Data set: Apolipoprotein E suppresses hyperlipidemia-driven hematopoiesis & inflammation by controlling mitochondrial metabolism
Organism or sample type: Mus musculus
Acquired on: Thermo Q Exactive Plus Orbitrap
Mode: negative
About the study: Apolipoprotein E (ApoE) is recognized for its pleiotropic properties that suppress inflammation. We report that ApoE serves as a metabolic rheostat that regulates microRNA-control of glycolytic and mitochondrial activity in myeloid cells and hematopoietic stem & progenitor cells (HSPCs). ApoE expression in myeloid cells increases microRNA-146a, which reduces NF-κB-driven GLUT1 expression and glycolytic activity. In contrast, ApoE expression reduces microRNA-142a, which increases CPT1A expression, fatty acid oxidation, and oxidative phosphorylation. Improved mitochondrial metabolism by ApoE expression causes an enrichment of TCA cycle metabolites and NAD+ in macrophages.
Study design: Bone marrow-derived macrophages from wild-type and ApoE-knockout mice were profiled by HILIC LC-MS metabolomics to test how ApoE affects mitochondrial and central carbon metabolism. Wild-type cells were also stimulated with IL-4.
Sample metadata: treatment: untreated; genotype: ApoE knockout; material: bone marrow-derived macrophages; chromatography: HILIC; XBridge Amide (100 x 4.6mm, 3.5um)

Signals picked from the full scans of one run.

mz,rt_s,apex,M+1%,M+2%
245.030,755,3.4e5,-,-
97.959,755,3.3e5,-,-
232.883,755,2.5e5,-,-
60.993,755,2.4e5,-,-
143.071,755,2.3e5,-,-
260.873,755,2.3e5,-,-
154.919,755,2.1e5,-,-
132.900,755,2.1e5,-,-
272.883,755,2.1e5,-,-
137.892,755,1.8e5,-,-
221.031,755,1.7e5,-,-
112.040,755,1.4e5,-,-
282.948,755,1.3e5,-,-
336.859,755,1.2e5,-,-
192.911,755,1.2e5,-,-
254.865,755,1.0e5,-,-
273.062,755,8.2e4,-,-
135.945,755,8.2e4,-,-
260.966,755,8.1e4,-,-
176.901,755,5.5e4,-,-
156.916,755,5.4e4,-,-
254.949,755,5.3e4,-,-
276.940,755,4.1e4,-,-
69.009,757,5.8e5,-,-
216.919,757,1.8e5,-,-
96.934,757,1.7e5,-,-
96.963,757,1.7e5,-,-
269.034,757,1.6e5,-,-
96.925,757,1.1e5,-,-
96.763,757,9.3e4,-,-
276.848,757,9.1e4,-,-
276.931,757,6.5e4,-,-
97.157,757,5.8e4,-,-
96.955,757,5.2e4,-,-
217.035,758,9.6e5,9,-
78.959,758,8.2e5,-,-
231.051,758,6.8e5,15,-
134.018,758,4.4e5,-,-
173.009,758,2.6e5,-,-
288.006,758,2.2e5,-,-
171.030,758,2.0e5,-,-
225.008,758,1.8e5,-,-
249.062,758,1.7e5,-,-
243.015,758,1.3e5,-,-
187.061,758,1.1e5,-,-
279.015,758,1.1e5,-,-
263.077,758,9.4e4,-,-
231.015,758,9.2e4,-,-
111.009,758,8.8e4,-,-
207.051,758,8.2e4,-,-
159.030,758,4.7e4,-,-
177.092,758,3.5e4,-,-
126.031,758,3.4e4,-,-
145.051,760,5.9e5,-,-
233.067,760,3.9e5,-,-
129.019,760,3.9e5,-,-
307.996,760,3.9e5,-,-
189.052,760,2.7e5,-,-
329.978,760,2.4e5,-,-
113.024,760,2.0e5,-,-
175.266,760,1.7e5,-,-
175.504,760,1.6e5,-,-
133.052,760,1.3e5,-,-
351.960,760,1.2e5,-,-
437.142,760,9.3e4,-,-
168.043,760,7.6e4,-,-
189.077,760,6.6e4,-,-
205.072,760,6.1e4,-,-
173.082,760,4.9e4,-,-
192.018,762,6.9e5,-,-
247.984,762,2.9e5,-,-
120.981,762,2.9e5,-,-
421.065,762,2.7e5,-,-
314.014,762,2.7e5,-,-
445.053,762,2.6e5,-,-
127.040,762,2.2e5,-,-
443.047,762,1.9e5,-,-
175.051,762,1.6e5,-,-
87.045,762,1.0e5,-,-
343.972,762,9.0e4,-,-
140.998,762,7.8e4,-,-
211.026,762,6.4e4,-,-
158.995,762,5.0e4,-,-
219.087,762,3.7e4,-,-
141.139,762,3.4e4,-,-
112.052,763,9.1e5,-,-
103.004,763,1.4e5,-,-
329.988,763,1.3e5,-,-
122.025,763,8.1e4,-,-
396.017,763,6.4e4,-,-
306.077,763,4.8e4,-,-
327.998,763,4.6e4,-,-
411.991,763,4.5e4,-,-
61.988,765,1.1e6,-,-
125.900,765,1.4e5,-,-
141.036,765,9.0e4,-,-
119.039,765,7.0e4,-,-
100.004,765,3.3e4,-,-
140.672,767,9.2e4,-,-
215.033,767,5.0e4,-,-
